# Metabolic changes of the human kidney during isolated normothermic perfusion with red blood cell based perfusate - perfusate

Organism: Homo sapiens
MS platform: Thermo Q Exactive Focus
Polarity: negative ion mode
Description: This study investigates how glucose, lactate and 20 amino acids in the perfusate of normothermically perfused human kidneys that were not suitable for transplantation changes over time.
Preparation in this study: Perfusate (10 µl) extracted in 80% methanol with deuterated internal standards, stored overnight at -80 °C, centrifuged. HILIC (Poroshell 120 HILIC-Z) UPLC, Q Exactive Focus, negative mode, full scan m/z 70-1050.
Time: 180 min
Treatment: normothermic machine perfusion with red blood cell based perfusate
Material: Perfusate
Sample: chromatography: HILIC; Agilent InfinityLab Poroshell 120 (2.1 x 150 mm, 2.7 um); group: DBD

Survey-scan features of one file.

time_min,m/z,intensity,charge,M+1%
11.64,465.068,4.7e5,-,-
11.65,272.933,3.9e6,-,-
11.65,448.897,1.7e6,-,-
11.65,464.036,6.2e5,1,14
11.65,88.988,2.5e6,-,-
11.66,274.881,6.5e6,-,-
11.66,275.881,7.9e5,-,-
11.66,291.895,7.4e5,-,-
11.66,158.939,5.9e5,-,-
11.66,216.853,3.8e5,-,-
11.68,174.891,8.4e5,-,-
11.68,147.030,4.3e5,-,-
11.69,291.083,7.7e5,1,12
11.69,533.067,1.7e6,1,21
11.69,407.837,9.7e5,-,-
11.69,121.031,3.5e5,-,-
11.69,582.803,3.5e5,-,-
11.70,88.988,2.4e6,-,-
11.70,175.005,4.1e5,-,-
11.71,78.958,2.1e6,-,-
11.71,203.415,1.1e6,2,35
11.71,202.916,8.4e5,-,-
11.71,256.947,5.1e5,-,-
11.71,175.959,1.1e7,-,-
11.71,175.017,2.2e6,-,-
11.71,351.091,3.9e5,-,-
11.71,76.979,2.9e5,-,-
11.72,292.892,5.2e5,-,-
11.72,73.029,7.9e5,-,-
11.72,801.814,3.3e5,-,-
11.72,466.863,3.1e5,-,-
11.73,372.889,4.6e5,-,-
11.73,432.903,4.4e5,-,-
11.73,550.829,6.5e5,-,-
11.73,975.296,2.9e5,-,-
11.74,174.956,9.5e8,-,-
11.74,350.920,3.2e8,1,2
11.74,156.946,1.4e8,1,1
11.74,526.884,4.4e7,-,-
11.74,176.960,1.1e7,-,-
11.74,702.845,6.5e6,1,8
11.74,78.958,2.3e6,-,-
11.74,790.826,1.9e6,-,-
11.74,528.888,1.7e6,-,-
11.74,878.805,1.6e6,-,-
11.74,638.005,1.3e6,-,-
11.74,614.865,1.2e6,-,-
11.74,290.897,1.1e6,-,-
11.74,548.866,7.9e5,-,-
11.74,731.390,6.4e5,-,-
11.74,819.370,5.4e5,1,36
11.74,463.043,5.2e5,-,-
11.74,185.941,4.8e5,-,-
11.74,408.835,4.6e5,-,-
11.74,907.350,4.5e5,-,-
11.74,966.785,4.4e5,-,-
11.74,713.835,3.1e5,-,-
11.74,791.327,2.7e5,-,-
11.74,372.902,1.7e6,-,-
11.74,726.791,8.7e5,-,-
11.74,799.338,4.5e5,-,-
11.74,583.801,4.4e5,-,-
11.74,374.866,4.1e5,-,-
11.74,703.348,2.9e5,-,-
11.74,995.328,2.9e5,-,-
11.75,191.019,5.8e6,1,9
11.75,256.938,1.1e6,-,-
11.75,406.840,9.8e5,-,-
11.75,887.319,4.7e5,-,-
11.75,554.844,2.7e5,2,76
11.75,78.959,1.7e6,-,-
11.77,450.875,3.6e5,-,-
11.77,174.895,2.0e6,-,-
11.77,372.879,5.5e5,-,-
11.77,350.749,3.9e5,-,-
11.77,426.020,3.2e5,-,-
11.78,174.907,4.1e5,-,-
11.78,759.934,3.6e5,-,-
11.78,527.887,1.8e6,-,-
11.78,460.860,4.1e5,-,-
11.78,138.935,3.7e5,-,-
11.78,643.409,3.2e5,-,-
11.78,371.014,2.9e5,-,-
11.79,78.958,2.3e6,-,-
11.79,120.038,7.7e5,-,-
11.80,156.999,3.4e5,-,-
11.81,80.974,2.3e6,-,-
11.81,444.031,1.4e6,-,-
11.81,403.832,2.6e5,-,-
11.82,158.950,1.5e6,-,-
11.82,156.998,4.8e5,-,-
11.82,284.896,4.8e5,-,-
11.82,156.894,3.3e5,-,-
11.83,200.953,6.8e5,-,-
11.84,358.905,5.1e5,-,-
11.84,175.006,3.0e5,-,-
11.84,175.019,1.9e6,-,-
11.84,195.935,2.6e5,-,-
11.85,234.923,1.9e6,-,-
11.85,252.933,7.9e5,-,-
11.85,583.974,7.9e5,-,-
11.86,462.042,3.6e6,-,-
11.88,392.876,2.8e6,-,-
11.88,78.958,1.6e6,-,-
11.88,332.910,3.4e5,-,-
11.89,120.038,8.0e5,-,-
11.90,174.893,1.3e6,-,-
11.91,201.412,2.7e5,-,-
11.92,174.895,1.4e6,-,-
11.93,175.020,1.0e6,-,-
11.97,175.017,1.0e6,-,-
11.98,78.958,1.1e6,-,-
12.00,174.896,6.3e5,-,-
12.01,305.875,4.5e5,-,-
12.02,174.892,5.4e5,-,-
12.05,120.038,8.5e5,-,-
12.05,89.024,7.9e5,-,-
12.09,564.840,1.4e6,-,-
12.11,175.017,6.7e5,-,-
12.13,115.007,2.8e5,-,-
12.13,175.018,6.7e5,-,-
12.14,174.893,5.8e5,-,-
12.15,78.958,7.9e5,-,-
12.15,390.873,3.3e5,-,-
12.17,73.029,7.7e5,-,-
12.17,174.895,6.2e5,-,-
12.18,82.030,4.9e5,-,-
12.19,78.958,7.0e5,-,-
12.20,212.912,1.6e7,-,-
12.20,388.876,5.8e6,-,-
12.20,272.933,3.0e6,1,3
12.20,426.832,1.1e6,-,-
12.20,602.795,3.1e5,-,-
12.21,214.910,1.0e6,-,-
12.21,308.900,8.7e5,-,-
12.21,142.975,3.7e5,-,-
12.22,82.030,5.3e5,-,-
12.22,175.017,5.6e5,-,-
12.23,78.959,3.9e5,-,-
12.23,499.998,3.2e5,-,-
12.23,312.887,2.6e5,-,-
12.24,175.019,4.9e5,-,-
12.24,78.958,6.6e5,-,-
12.24,444.076,4.0e5,-,-
12.25,310.889,2.0e6,-,-
12.25,254.967,2.8e5,-,-
12.26,137.996,7.1e5,-,-
12.27,156.990,2.7e7,1,4
12.28,175.017,5.1e5,-,-
12.28,174.892,2.9e5,-,-
12.28,158.970,6.5e5,-,-
12.29,115.007,2.6e5,-,-
12.33,73.029,7.5e5,-,-
12.33,191.019,4.7e6,-,-
12.34,291.083,1.9e6,1,10
12.34,410.858,1.3e6,1,3
12.34,288.072,1.1e6,1,11
12.34,448.814,2.7e5,-,-
12.35,372.902,5.2e6,1,2
12.35,294.915,4.2e6,1,3
12.35,548.866,3.6e5,-,-
12.35,192.023,2.9e5,-,-
12.35,165.019,1.9e6,1,8
12.35,432.840,7.0e5,-,-
12.35,121.029,4.9e5,-,-
12.35,315.041,2.9e5,-,-
12.36,195.051,2.7e6,-,-
12.36,175.060,7.5e5,-,-
12.36,239.016,7.1e5,1,5
12.36,147.029,3.8e5,-,-
12.36,196.983,5.6e5,-,-
12.36,175.019,3.3e5,-,-
12.38,570.848,2.9e5,-,-
12.38,514.843,2.8e5,-,-
12.39,140.971,5.1e5,-,-
12.40,316.897,6.6e5,-,-
12.40,394.884,4.0e6,-,-
12.40,238.994,1.4e6,-,-
12.40,376.918,8.1e5,-,-
12.40,278.986,6.2e5,-,-
12.40,262.955,5.2e5,-,-
12.40,398.900,3.0e5,-,-
12.42,320.996,9.4e5,-,-
12.42,458.921,3.7e5,1,13
12.42,78.958,4.6e5,-,-
12.42,141.063,3.3e5,-,-
12.45,140.970,6.3e5,-,-
12.45,402.999,3.9e5,-,-
12.45,178.972,3.6e5,-,-
12.47,174.895,3.1e5,-,-
12.47,360.988,3.1e5,-,-
12.48,196.938,4.6e7,1,1
12.48,416.866,2.8e6,-,-
12.48,256.959,9.8e6,-,-
12.48,141.062,8.3e5,-,-
12.49,78.958,4.5e5,-,-
12.50,140.972,8.5e5,-,-
12.51,257.963,3.2e5,-,-
12.53,280.945,4.6e5,-,-
12.53,154.062,4.3e5,-,-
12.53,360.944,7.3e6,1,6
12.53,464.929,1.5e6,-,-
12.53,428.102,1.4e6,-,-
12.53,580.872,5.0e5,-,-
12.53,225.024,4.7e5,-,-
12.53,438.848,2.8e5,-,-
12.54,469.029,1.2e6,-,-
12.54,524.950,8.4e5,-,-
12.54,198.942,5.6e5,-,-
12.54,510.105,2.9e5,-,-
12.54,141.017,3.6e8,-,-
12.54,278.941,2.6e7,1,4
12.54,263.012,7.1e6,-,-
12.54,387.025,5.0e6,1,11
12.54,300.923,3.9e6,1,4
12.54,120.038,8.0e5,-,-
12.54,492.990,5.4e5,1,19
12.54,602.853,2.9e5,-,-
12.54,166.993,2.6e5,-,-
12.55,89.024,8.7e5,-,-
12.55,546.932,7.7e5,-,-
12.55,291.007,4.2e5,-,-
12.55,155.032,3.8e5,-,-
12.55,551.031,3.4e5,-,-
12.55,486.911,3.1e5,-,-
12.55,384.905,2.7e5,-,-
12.55,443.951,2.6e5,-,-
12.55,78.958,4.3e5,-,-
12.56,264.015,5.4e5,-,-
12.56,532.087,3.5e5,1,26
12.56,223.020,4.1e7,1,7
12.56,305.022,1.8e7,1,8
12.56,142.020,1.6e7,-,-
12.56,382.926,2.2e6,-,-
12.56,498.869,1.2e6,-,-
12.56,117.928,5.5e5,-,-
12.56,78.959,3.5e5,-,-
12.56,195.905,3.0e5,-,-
12.56,636.793,2.6e5,-,-
12.57,345.015,3.9e6,1,9
12.57,442.947,2.8e6,-,-
12.57,172.958,1.1e6,-,-
12.57,427.018,1.1e6,-,-
12.57,87.009,7.9e5,-,-
12.57,368.976,6.2e5,1,11
12.57,574.993,3.2e5,-,-
12.57,116.928,4.9e6,-,-
12.57,410.987,1.3e6,-,-
12.57,120.038,7.6e5,-,-
12.57,509.021,3.0e5,-,-
12.59,127.001,3.8e6,1,5
12.59,140.972,8.8e5,-,-
12.59,143.021,3.0e6,-,-
12.59,133.051,4.3e5,-,-
12.60,101.981,4.8e5,-,-
12.60,628.934,3.3e5,-,-
12.60,247.984,2.6e5,-,-
12.60,181.009,1.5e7,-,-
12.60,142.996,2.3e6,1,5
12.60,146.966,1.0e6,-,-
12.60,141.062,9.2e5,-,-
12.60,224.999,4.1e5,-,-
12.60,352.945,3.3e5,-,-
12.61,194.905,1.8e6,-,-
12.61,209.004,5.4e5,-,-
12.61,121.031,4.1e5,-,-
12.61,520.851,3.5e5,-,-
12.61,328.984,2.1e6,-,-
12.61,368.081,1.1e6,-,-
12.61,286.973,9.5e5,-,-
12.61,340.915,6.0e5,-,-
12.62,404.908,5.1e5,-,-
12.63,99.006,1.0e7,1,2
12.63,450.979,3.3e5,-,-
12.64,246.981,4.4e6,-,-
12.64,141.061,9.2e5,-,-
12.64,120.038,8.1e5,-,-
12.64,450.084,7.8e5,-,-
12.64,140.970,5.4e5,-,-
12.64,144.975,4.1e5,-,-
12.66,122.022,2.1e6,1,4
12.66,158.939,8.6e5,-,-
12.67,151.026,2.7e5,-,-
12.70,182.012,6.2e5,-,-
12.70,270.942,4.8e5,-,-
12.70,264.926,4.1e5,-,-
12.71,141.061,7.2e5,-,-
12.72,78.958,3.8e5,-,-
12.72,204.970,1.6e6,-,-
12.72,280.920,2.7e5,-,-
12.73,302.902,3.2e5,-,-
12.74,258.913,1.1e6,-,-
12.74,236.931,7.1e5,-,-
12.74,258.986,3.8e5,-,-
12.74,140.973,5.3e5,-,-
12.74,162.960,4.6e5,-,-
12.74,218.920,4.2e5,-,-
12.77,176.983,9.4e5,-,-
12.81,141.061,5.2e5,-,-
12.81,78.958,3.5e5,-,-
12.83,140.972,4.7e5,1,7
12.84,78.958,4.0e5,-,-
12.84,292.926,6.7e5,-,-
12.84,484.024,3.8e5,-,-
12.86,100.985,9.5e5,-,-
12.87,174.894,2.7e5,-,-
12.88,140.973,3.3e5,-,-
12.89,146.045,6.9e5,1,6
12.89,141.060,3.1e5,-,-
12.89,175.017,2.8e5,-,-
12.90,147.029,3.5e5,-,-
12.92,175.060,8.3e5,-,-
12.92,78.958,3.3e5,-,-
12.93,140.972,2.8e5,-,-
12.94,289.104,2.7e5,1,14
12.94,357.103,4.3e5,1,16
12.95,121.029,4.2e5,-,-
12.95,129.019,2.9e5,-,-
12.95,165.019,2.2e6,1,8
12.95,315.041,3.6e5,1,12
12.95,78.958,3.2e5,-,-
12.98,112.985,4.6e5,-,-
13.00,191.019,4.3e6,1,6
13.00,291.083,2.1e6,1,10
13.00,288.072,1.9e6,1,12
13.02,175.019,2.8e5,-,-
13.03,129.019,2.7e5,-,-
13.07,174.895,2.9e5,-,-
13.09,175.017,2.7e5,-,-
13.12,78.958,3.2e5,-,-
13.17,78.958,3.0e5,-,-
13.17,115.007,2.6e5,-,-
13.21,121.031,4.2e5,-,-
13.26,174.895,2.7e5,-,-
13.28,175.018,2.9e5,-,-
13.28,78.958,2.8e5,-,-
13.31,78.958,2.9e5,-,-
13.34,78.958,3.0e5,-,-
13.35,174.894,2.7e5,-,-
13.37,78.958,2.7e5,-,-
13.41,350.920,8.1e6,1,3
13.42,78.958,2.7e5,-,-
13.43,462.042,9.7e5,-,-
13.49,78.958,2.9e5,-,-
13.54,115.007,2.7e5,-,-
13.59,121.031,4.2e5,-,-
13.60,78.958,2.8e5,-,-
13.68,526.884,2.9e5,-,-
13.79,121.031,4.4e5,-,-
13.95,121.031,4.5e5,-,-
14.73,216.853,1.8e6,-,-
14.73,217.853,3.8e5,-,-
14.73,294.831,3.3e5,1,29
15.54,216.853,4.0e5,-,-
15.74,96.969,3.1e5,-,-
15.77,392.876,3.7e5,-,-
15.88,235.973,4.1e5,1,5
15.88,290.897,3.4e5,-,-
15.88,274.881,5.5e6,-,-
15.88,216.853,2.7e6,-,-
15.88,217.853,5.6e5,-,-
15.88,294.831,5.3e5,1,27
15.90,275.881,5.5e5,-,-
16.02,184.136,1.3e6,1,6
16.28,92.034,2.6e5,-,-
16.33,145.098,1.1e6,-,-
16.73,216.853,9.4e5,-,-
17.05,92.034,2.6e5,-,-
17.16,216.853,1.1e6,-,-
17.51,121.031,6.2e5,-,-
17.59,173.009,8.2e5,-,-
17.85,216.853,1.8e6,-,-
17.85,217.853,4.2e5,-,-
17.85,294.831,3.9e5,1,24
17.86,96.969,2.7e5,-,-
17.99,217.853,3.6e5,-,-
18.00,216.853,1.7e6,-,-
18.00,294.831,3.7e5,1,26
18.08,119.035,2.0e7,1,5
18.31,92.034,2.7e5,-,-
18.61,112.985,6.4e5,-,-
18.63,334.848,2.8e5,1,17
18.64,227.004,1.2e6,-,-
18.65,155.001,8.6e6,-,-
18.65,156.998,3.0e5,-,-
18.72,156.001,4.4e5,-,-
18.72,352.858,4.2e5,-,-
18.81,234.923,2.4e6,-,-
18.81,312.900,3.6e5,-,-
18.88,252.934,2.1e6,-,-
18.89,166.983,2.3e6,-,-
18.93,330.911,7.1e5,-,-
19.00,343.994,3.2e5,-,-
19.08,347.101,1.5e6,-,-
19.16,315.041,1.1e6,-,-
19.18,284.919,4.0e5,-,-
19.19,346.099,1.1e7,-,-
19.30,196.903,5.0e5,-,-
19.39,195.905,1.7e6,-,-
19.40,194.905,1.1e7,-,-
